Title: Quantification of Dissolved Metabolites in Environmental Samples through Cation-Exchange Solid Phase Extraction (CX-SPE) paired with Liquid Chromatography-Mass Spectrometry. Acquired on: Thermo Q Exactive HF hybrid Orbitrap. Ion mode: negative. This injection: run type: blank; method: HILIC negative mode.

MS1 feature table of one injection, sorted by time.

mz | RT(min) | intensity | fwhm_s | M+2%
176.083 | 4.57 | 5.9e4 | 37 | -
61.027 | 4.57 | 4.9e4 | 20 | -
210.041 | 4.57 | 4.6e4 | 24 | -
108.995 | 4.58 | 1.2e5 | 15 | -
216.501 | 4.58 | 6.5e4 | 21 | -
61.004 | 4.58 | 5.3e4 | 23 | -
139.998 | 4.61 | 2.0e5 | 12 | -
199.007 | 4.61 | 1.9e5 | 4 | -
94.040 | 4.61 | 8.1e4 | 14 | -
84.019 | 4.61 | 7.6e4 | 26 | -
152.046 | 4.61 | 5.9e4 | 17 | -
229.085 | 4.61 | 4.8e4 | 16 | -
131.036 | 4.63 | 3.0e5 | 10 | -
110.035 | 4.63 | 2.9e5 | 8 | -
138.067 | 4.63 | 2.1e5 | 10 | -
135.067 | 4.63 | 1.9e5 | 9 | -
144.056 | 4.63 | 1.6e5 | 10 | -
198.078 | 4.63 | 1.6e5 | 10 | -
161.083 | 4.63 | 1.5e5 | 29 | -
173.957 | 4.63 | 9.0e4 | 83 | -
122.072 | 4.63 | 6.4e4 | 18 | -
120.019 | 4.63 | 5.8e4 | 17 | -
191.057 | 4.63 | 5.0e4 | 9 | -
139.006 | 4.64 | 3.5e5 | 7 | -
121.040 | 4.64 | 1.4e5 | 7 | -
165.981 | 4.64 | 9.1e4 | 14 | -
237.090 | 4.64 | 6.5e4 | 26 | -
68.013 | 4.68 | 3.9e5 | 9 | -
163.062 | 4.68 | 3.8e5 | 9 | -
136.051 | 4.68 | 3.5e5 | 9 | -
147.067 | 4.68 | 3.3e5 | 9 | -
122.035 | 4.68 | 2.8e5 | 9 | -
95.024 | 4.68 | 2.7e5 | 8 | -
66.009 | 4.68 | 2.5e5 | 9 | -
175.062 | 4.68 | 1.9e5 | 8 | -
173.083 | 4.68 | 1.8e5 | 10 | -
123.067 | 4.68 | 1.8e5 | 19 | -
108.056 | 4.68 | 1.8e5 | 8 | -
172.062 | 4.68 | 1.6e5 | 9 | -
189.078 | 4.68 | 1.5e5 | 9 | -
134.072 | 4.68 | 1.4e5 | 8 | -
158.047 | 4.68 | 8.1e4 | 9 | -
135.031 | 4.68 | 6.3e4 | 16 | -
261.097 | 4.68 | 5.7e4 | 24 | -
201.089 | 4.68 | 5.0e4 | 16 | -
94.004 | 4.68 | 4.8e4 | 37 | -
61.017 | 4.71 | 1.1e5 | 8 | -
167.002 | 4.71 | 7.2e4 | 20 | -
165.019 | 4.71 | 6.7e4 | 9 | -
94.963 | 4.71 | 4.9e4 | 40 | -
223.019 | 4.74 | 8.7e4 | 10 | -
154.947 | 4.76 | 3.6e5 | 122 | -
61.996 | 4.76 | 2.9e5 | 5 | -
194.906 | 4.76 | 1.9e5 | 120 | -
208.002 | 4.76 | 1.4e5 | 24 | -
214.081 | 4.76 | 1.3e5 | 12 | -
226.018 | 4.76 | 1.3e5 | 13 | -
288.910 | 4.76 | 4.8e4 | 20 | -
203.999 | 4.77 | 1.6e5 | 32 | -
194.940 | 4.77 | 5.4e4 | 53 | -
163.015 | 4.77 | 4.9e4 | 13 | -
221.082 | 4.77 | 4.9e4 | 36 | -
122.035 | 4.79 | 3.3e5 | 3 | -
125.035 | 4.79 | 1.1e5 | 7 | -
146.055 | 4.79 | 6.2e4 | 16 | -
76.987 | 4.80 | 7.7e4 | 9 | -
205.073 | 4.80 | 4.7e4 | 21 | -
206.005 | 4.82 | 1.0e5 | 39 | -
204.519 | 4.82 | 5.0e4 | 13 | -
223.997 | 4.82 | 4.6e4 | 58 | -
147.067 | 4.83 | 3.9e5 | 9 | -
186.078 | 4.83 | 3.8e5 | 6 | -
159.067 | 4.83 | 3.4e5 | 9 | -
90.009 | 4.83 | 2.9e5 | 7 | -
175.062 | 4.83 | 2.6e5 | 9 | -
172.062 | 4.83 | 2.5e5 | 6 | -
189.078 | 4.83 | 2.4e5 | 8 | -
177.078 | 4.83 | 2.4e5 | 11 | -
116.024 | 4.83 | 2.0e5 | 7 | -
198.078 | 4.83 | 2.0e5 | 9 | -
162.078 | 4.83 | 2.0e5 | 9 | -
149.046 | 4.83 | 1.9e5 | 9 | -
119.061 | 4.83 | 1.7e5 | 6 | -
121.040 | 4.83 | 1.6e5 | 9 | -
89.013 | 4.83 | 1.6e5 | 17 | -
97.040 | 4.83 | 1.5e5 | 9 | -
213.090 | 4.83 | 1.4e5 | 6 | -
133.040 | 4.83 | 1.4e5 | 7 | -
202.073 | 4.83 | 1.4e5 | 11 | -
183.067 | 4.83 | 1.4e5 | 17 | -
190.073 | 4.83 | 1.4e5 | 30 | -
160.062 | 4.83 | 1.4e5 | 6 | -
210.078 | 4.83 | 1.4e5 | 7 | -
200.094 | 4.83 | 1.3e5 | 8 | -
216.089 | 4.83 | 1.3e5 | 9 | -
228.089 | 4.83 | 1.3e5 | 7 | -
174.078 | 4.83 | 1.3e5 | 30 | -
158.047 | 4.83 | 1.2e5 | 9 | -
156.056 | 4.83 | 1.1e5 | 22 | -
107.037 | 4.83 | 1.1e5 | 9 | -
158.072 | 4.83 | 1.0e5 | 10 | -
267.009 | 4.83 | 1.0e5 | 20 | -
191.094 | 4.83 | 9.7e4 | 13 | -
148.062 | 4.83 | 9.3e4 | 9 | -
151.062 | 4.83 | 9.2e4 | 18 | -
203.094 | 4.83 | 8.8e4 | 12 | -
117.019 | 4.83 | 8.7e4 | 11 | -
188.094 | 4.83 | 8.6e4 | 6 | -
189.089 | 4.83 | 7.6e4 | 6 | -
93.045 | 4.83 | 7.6e4 | 12 | -
117.045 | 4.83 | 7.5e4 | 12 | -
201.089 | 4.83 | 7.5e4 | 9 | -
115.029 | 4.83 | 7.3e4 | 13 | -
191.057 | 4.83 | 7.3e4 | 9 | -
200.058 | 4.83 | 7.3e4 | 9 | -
147.031 | 4.83 | 6.8e4 | 16 | -
258.922 | 4.83 | 5.9e4 | 120 | -
227.105 | 4.83 | 5.7e4 | 31 | -
172.070 | 4.83 | 5.2e4 | 14 | -
197.083 | 4.83 | 5.1e4 | 21 | -
178.073 | 4.83 | 5.0e4 | 23 | -
251.105 | 4.83 | 4.6e4 | 14 | -
235.098 | 4.85 | 1.0e5 | 25 | -
176.057 | 4.85 | 5.4e4 | 39 | -
61.996 | 4.87 | 2.5e5 | 6 | -
133.059 | 4.88 | 6.8e4 | 14 | -
94.029 | 4.91 | 2.8e5 | 5 | -
139.032 | 4.91 | 1.9e5 | 25 | -
256.066 | 4.91 | 1.6e5 | 41 | -
61.027 | 4.91 | 4.6e4 | 10 | -
139.006 | 4.93 | 3.4e5 | 42 | -
114.935 | 4.94 | 3.9e5 | 28 | -
100.985 | 4.94 | 2.8e5 | 156 | -
204.017 | 4.94 | 1.4e5 | 52 | -
168.992 | 4.96 | 1.5e5 | 39 | -
193.494 | 4.96 | 8.1e4 | 17 | -
162.960 | 4.96 | 5.7e4 | 28 | -
439.086 | 4.96 | 5.6e4 | 25 | -
269.042 | 4.96 | 5.2e4 | 16 | -
94.997 | 4.96 | 4.8e4 | 41 | -
148.051 | 4.98 | 4.0e5 | 9 | -
336.328 | 4.98 | 4.0e5 | 88 | -
123.056 | 4.98 | 3.7e5 | 10 | -
150.067 | 4.98 | 3.6e5 | 9 | -
325.185 | 4.98 | 3.3e5 | 13 | -
311.170 | 4.98 | 3.3e5 | 32 | -
110.035 | 4.98 | 3.2e5 | 9 | -
124.051 | 4.98 | 3.2e5 | 9 | -
122.035 | 4.98 | 3.1e5 | 4 | -
184.991 | 4.98 | 2.8e5 | 4 | -
138.067 | 4.98 | 2.6e5 | 5 | -
144.056 | 4.98 | 2.2e5 | 9 | -
108.056 | 4.98 | 2.2e5 | 9 | -
173.083 | 4.98 | 2.2e5 | 9 | -
135.067 | 4.98 | 2.1e5 | 9 | -
146.072 | 4.98 | 2.1e5 | 9 | -
339.201 | 4.98 | 1.8e5 | 6 | -
134.072 | 4.98 | 1.6e5 | 9 | -
119.024 | 4.98 | 1.5e5 | 8 | -
67.029 | 4.98 | 1.3e5 | 9 | -
297.154 | 4.98 | 1.3e5 | 7 | -
161.046 | 4.98 | 1.2e5 | 9 | -
473.284 | 4.98 | 1.2e5 | 8 | -
135.056 | 4.98 | 1.2e5 | 9 | -
146.035 | 4.98 | 1.1e5 | 8 | -
179.057 | 4.98 | 9.6e4 | 6 | -
168.030 | 4.98 | 9.1e4 | 4 | -
265.149 | 4.98 | 8.8e4 | 31 | -
178.062 | 4.98 | 8.4e4 | 4 | -
182.009 | 4.98 | 7.2e4 | 6 | -
149.083 | 4.98 | 6.7e4 | 9 | -
210.041 | 4.98 | 6.5e4 | 6 | -
150.030 | 4.98 | 6.2e4 | 13 | -
99.055 | 4.98 | 5.6e4 | 20 | -
187.073 | 4.98 | 5.6e4 | 8 | -
151.051 | 4.98 | 5.3e4 | 9 | -
123.019 | 4.98 | 5.0e4 | 40 | -
172.070 | 4.98 | 5.0e4 | 9 | -
242.105 | 4.98 | 4.9e4 | 7 | -
136.862 | 4.98 | 4.6e4 | 24 | -
95.024 | 4.99 | 2.5e5 | 9 | -
65.997 | 4.99 | 2.4e5 | 8 | -
96.056 | 4.99 | 2.1e5 | 9 | -
162.067 | 4.99 | 1.9e5 | 9 | -
93.008 | 4.99 | 1.8e5 | 9 | -
108.019 | 4.99 | 1.6e5 | 9 | -
158.047 | 4.99 | 8.3e4 | 11 | -
164.082 | 4.99 | 8.3e4 | 21 | -
188.990 | 4.99 | 6.8e4 | 20 | -
127.051 | 4.99 | 6.6e4 | 13 | -
170.046 | 4.99 | 4.9e4 | 16 | -
146.047 | 4.99 | 4.8e4 | 11 | -
154.014 | 5.01 | 4.9e4 | 10 | -
120.019 | 5.02 | 6.9e4 | 8 | -
183.992 | 5.04 | 6.4e4 | 11 | -
114.935 | 5.05 | 3.2e5 | 5 | -
90.009 | 5.05 | 2.9e5 | 9 | -
122.035 | 5.05 | 2.4e5 | 5 | -
152.046 | 5.05 | 7.5e4 | 15 | -
134.046 | 5.05 | 6.3e4 | 19 | -
243.100 | 5.05 | 5.7e4 | 9 | -
211.074 | 5.05 | 5.7e4 | 21 | -
229.085 | 5.05 | 5.3e4 | 17 | -
212.016 | 5.05 | 4.8e4 | 35 | -
219.992 | 5.07 | 4.8e4 | 14 | -
141.001 | 5.10 | 9.5e4 | 116 | -
156.989 | 5.12 | 6.9e4 | 16 | -
228.034 | 5.13 | 8.3e4 | 10 | -
233.155 | 5.13 | 6.2e4 | 8 | -
235.954 | 5.15 | 3.4e5 | 14 | -
313.932 | 5.15 | 1.4e5 | 9 | -
281.249 | 5.15 | 6.4e4 | 37 | -
78.966 | 5.16 | 1.9e5 | 280 | -
61.998 | 5.16 | 8.8e4 | 9 | -
61.861 | 5.16 | 7.2e4 | 6 | -
217.001 | 5.18 | 6.0e4 | 12 | -
312.976 | 5.18 | 5.6e4 | 19 | -
214.018 | 5.18 | 5.4e4 | 19 | -
178.054 | 5.18 | 4.9e4 | 17 | -
114.935 | 5.20 | 3.9e5 | 9 | -
215.074 | 5.21 | 2.2e5 | 445 | -
251.032 | 5.23 | 1.8e5 | 23 | -
227.648 | 5.23 | 5.5e4 | 8 | -
212.132 | 5.23 | 5.2e4 | 55 | -
61.861 | 5.24 | 1.2e5 | 7 | -
288.059 | 5.24 | 7.8e4 | 7 | -
90.009 | 5.26 | 3.2e5 | 14 | -
186.078 | 5.26 | 3.2e5 | 26 | -
150.067 | 5.26 | 2.6e5 | 15 | -
144.056 | 5.26 | 2.2e5 | 20 | -
162.067 | 5.26 | 1.8e5 | 18 | -
225.090 | 5.26 | 1.7e5 | 16 | -
173.083 | 5.26 | 1.6e5 | 20 | -
89.014 | 5.26 | 1.5e5 | 10 | -
167.053 | 5.26 | 1.5e5 | 16 | -
146.035 | 5.26 | 1.3e5 | 13 | -
160.051 | 5.26 | 1.2e5 | 6 | -
183.067 | 5.26 | 1.1e5 | 12 | -
239.106 | 5.26 | 7.9e4 | 8 | -
243.100 | 5.26 | 6.0e4 | 11 | -
275.093 | 5.26 | 5.8e4 | 11 | -
139.937 | 5.26 | 4.7e4 | 13 | -
159.067 | 5.27 | 3.4e5 | 19 | -
175.062 | 5.27 | 2.2e5 | 18 | -
138.067 | 5.27 | 2.0e5 | 17 | -
177.078 | 5.27 | 1.8e5 | 19 | -
162.078 | 5.27 | 1.6e5 | 17 | -
61.998 | 5.27 | 1.4e5 | 10 | -
202.073 | 5.27 | 1.4e5 | 10 | -
204.089 | 5.27 | 9.2e4 | 7 | -
150.030 | 5.27 | 8.6e4 | 9 | -
148.062 | 5.27 | 8.5e4 | 30 | -
61.036 | 5.27 | 7.7e4 | 23 | -
164.046 | 5.27 | 7.6e4 | 14 | -
211.074 | 5.27 | 7.3e4 | 6 | -
62.023 | 5.27 | 6.9e4 | 6 | -
135.030 | 5.27 | 6.4e4 | 14 | -
61.027 | 5.27 | 6.0e4 | 23 | -
209.949 | 5.27 | 5.9e4 | 8 | -
200.174 | 5.27 | 5.9e4 | 19 | -
227.105 | 5.27 | 5.7e4 | 6 | -
122.035 | 5.32 | 2.8e5 | 11 | -
124.051 | 5.32 | 2.4e5 | 18 | -
189.078 | 5.32 | 2.1e5 | 12 | -
190.073 | 5.32 | 1.5e5 | 12 | -
174.078 | 5.32 | 1.4e5 | 15 | -
200.094 | 5.32 | 1.3e5 | 13 | -
152.046 | 5.32 | 9.4e4 | 12 | -
120.019 | 5.32 | 6.7e4 | 16 | -
235.061 | 5.32 | 6.5e4 | 27 | -
68.013 | 5.33 | 3.8e5 | 9 | -
101.980 | 5.33 | 8.0e4 | 11 | -
444.200 | 5.33 | 7.6e4 | 21 | -
134.072 | 5.35 | 1.5e5 | 11 | -
161.046 | 5.35 | 1.3e5 | 19 | -
184.062 | 5.35 | 1.2e5 | 6 | -
109.051 | 5.35 | 7.9e4 | 7 | -
62.013 | 5.37 | 1.6e5 | 4 | -
126.904 | 5.37 | 8.6e4 | 11 | -
61.027 | 5.37 | 6.6e4 | 11 | -
61.861 | 5.38 | 3.7e5 | 6 | -
107.024 | 5.38 | 2.3e5 | 25 | -
61.961 | 5.38 | 1.9e5 | 16 | -
61.017 | 5.38 | 1.8e5 | 7 | -
212.002 | 5.38 | 1.1e5 | 18 | -
101.023 | 5.38 | 1.0e5 | 23 | -
107.037 | 5.38 | 9.9e4 | 17 | -
210.997 | 5.40 | 7.8e4 | 7 | -
148.970 | 5.40 | 6.0e4 | 20 | -
167.053 | 5.41 | 1.7e5 | 11 | -
243.900 | 5.41 | 1.3e5 | 26 | -
117.055 | 5.41 | 1.2e5 | 23 | -
221.875 | 5.44 | 8.7e4 | 22 | -
119.035 | 5.44 | 5.0e4 | 9 | -
61.942 | 5.46 | 1.7e5 | 9 | -
133.040 | 5.46 | 1.3e5 | 6 | -
293.177 | 5.46 | 9.3e4 | 20 | -
111.055 | 5.47 | 2.6e5 | 23 | -
162.913 | 5.47 | 1.1e5 | 12 | -
62.023 | 5.49 | 1.8e5 | 8 | -
112.998 | 5.49 | 1.4e5 | 28 | -
227.202 | 5.50 | 2.0e5 | 292 | -
115.920 | 5.50 | 1.8e5 | 19 | -
229.018 | 5.50 | 1.2e5 | 41 | -
479.104 | 5.52 | 1.1e5 | 8 | -
231.944 | 5.54 | 1.4e5 | 24 | -
227.642 | 5.55 | 1.6e5 | 28 | -
249.977 | 5.57 | 3.8e5 | 353 | -
131.036 | 5.57 | 3.7e5 | 6 | -
62.023 | 5.57 | 2.0e5 | 10 | -
62.000 | 5.57 | 1.9e5 | 13 | -
61.974 | 5.57 | 1.8e5 | 9 | -
124.051 | 5.57 | 1.5e5 | 4 | -
249.971 | 5.57 | 1.3e5 | 35 | -
242.177 | 5.57 | 1.3e5 | 190 | -
304.087 | 5.58 | 3.1e5 | 23 | -
65.997 | 5.58 | 2.4e5 | 25 | -
61.952 | 5.58 | 2.1e5 | 12 | -
62.013 | 5.61 | 2.5e5 | 9 | -
61.962 | 5.61 | 2.2e5 | 12 | -
358.055 | 5.61 | 1.4e5 | 21 | -
183.037 | 5.63 | 3.6e5 | 23 | -
394.126 | 5.64 | 1.7e5 | 18 | -
206.163 | 5.64 | 8.2e4 | 92 | -
515.175 | 5.66 | 3.8e5 | 19 | -
339.905 | 5.66 | 1.4e5 | 19 | -
148.970 | 5.66 | 1.1e5 | 5 | -
101.980 | 5.66 | 1.1e5 | 16 | -
88.003 | 5.67 | 2.7e5 | 14 | -
61.951 | 5.67 | 2.1e5 | 13 | -
162.078 | 5.67 | 1.2e5 | 10 | -
174.078 | 5.67 | 1.1e5 | 6 | -
133.040 | 5.67 | 8.5e4 | 9 | -
171.102 | 5.67 | 7.6e4 | 44 | -
61.001 | 5.69 | 3.5e5 | 8 | -
205.509 | 5.69 | 2.1e5 | 7 | -
143.107 | 5.69 | 1.9e5 | 114 | -
204.017 | 5.69 | 1.7e5 | 9 | -
212.002 | 5.69 | 1.7e5 | 6 | -
112.985 | 5.69 | 1.4e5 | 29 | -
174.495 | 5.69 | 1.4e5 | 6 | -
217.007 | 5.69 | 1.3e5 | 12 | -
221.875 | 5.69 | 1.2e5 | 6 | -
191.004 | 5.69 | 1.0e5 | 15 | -
167.053 | 5.70 | 1.2e5 | 11 | -
339.201 | 5.70 | 1.2e5 | 6 | -
390.176 | 5.70 | 1.0e5 | 7 | -
420.171 | 5.70 | 9.1e4 | 5 | -
129.091 | 5.70 | 8.7e4 | 8 | -
268.029 | 5.70 | 7.4e4 | 7 | -
178.081 | 5.72 | 3.0e5 | 7 | -
135.097 | 5.72 | 2.6e5 | 8 | -
244.029 | 5.72 | 1.7e5 | 10 | -
210.989 | 5.72 | 1.4e5 | 16 | -
61.017 | 5.72 | 1.3e5 | 7 | -
172.122 | 5.72 | 1.2e5 | 11 | -
185.154 | 5.72 | 4.6e4 | 11 | -
190.999 | 5.74 | 4.1e5 | 14 | -
166.036 | 5.74 | 2.6e5 | 12 | -
110.024 | 5.74 | 1.0e5 | 11 | -
149.076 | 5.74 | 5.8e4 | 9 | -
211.007 | 5.74 | 5.7e4 | 8 | -
235.954 | 5.75 | 3.4e5 | 12 | -
313.932 | 5.75 | 1.1e5 | 13 | -
201.510 | 5.78 | 2.6e5 | 25 | -
117.055 | 5.78 | 1.5e5 | 15 | -
123.067 | 5.78 | 7.2e4 | 5 | -
122.967 | 5.80 | 1.2e5 | 8 | -
114.935 | 5.82 | 3.4e5 | 5 | -
214.082 | 5.82 | 1.1e5 | 10 | -
79.956 | 5.83 | 2.3e5 | 19 | -
183.008 | 5.83 | 1.3e5 | 18 | -
190.991 | 5.83 | 6.1e4 | 8 | -
195.002 | 5.83 | 5.0e4 | 29 | -
258.922 | 5.83 | 4.7e4 | 30 | -
194.013 | 5.86 | 6.4e4 | 15 | -
188.010 | 5.86 | 6.1e4 | 12 | -
114.935 | 5.88 | 3.5e5 | 4 | -
258.045 | 5.88 | 1.4e5 | 16 | -
167.053 | 5.90 | 1.2e5 | 9 | -
227.639 | 5.90 | 4.8e4 | 33 | -
101.060 | 5.91 | 1.9e5 | 75 | -
111.055 | 5.91 | 1.8e5 | 9 | -
123.067 | 5.91 | 1.4e5 | 13 | -
84.019 | 5.91 | 6.3e4 | 5 | -
288.059 | 5.91 | 5.0e4 | 36 | -
206.013 | 5.93 | 1.9e5 | 13 | -
379.139 | 5.94 | 4.7e4 | 62 | -
160.051 | 5.96 | 1.3e5 | 6 | -
202.073 | 5.96 | 1.2e5 | 7 | -
200.094 | 5.96 | 1.1e5 | 7 | -
201.078 | 5.96 | 1.1e5 | 7 | -
183.067 | 5.96 | 1.0e5 | 15 | -
122.071 | 5.96 | 5.3e4 | 17 | -
241.085 | 5.96 | 4.8e4 | 8 | -
138.030 | 5.96 | 4.7e4 | 14 | -
147.067 | 5.98 | 3.8e5 | 7 | -
123.056 | 5.98 | 3.6e5 | 27 | -
159.067 | 5.98 | 3.5e5 | 7 | -
186.078 | 5.98 | 3.0e5 | 8 | -
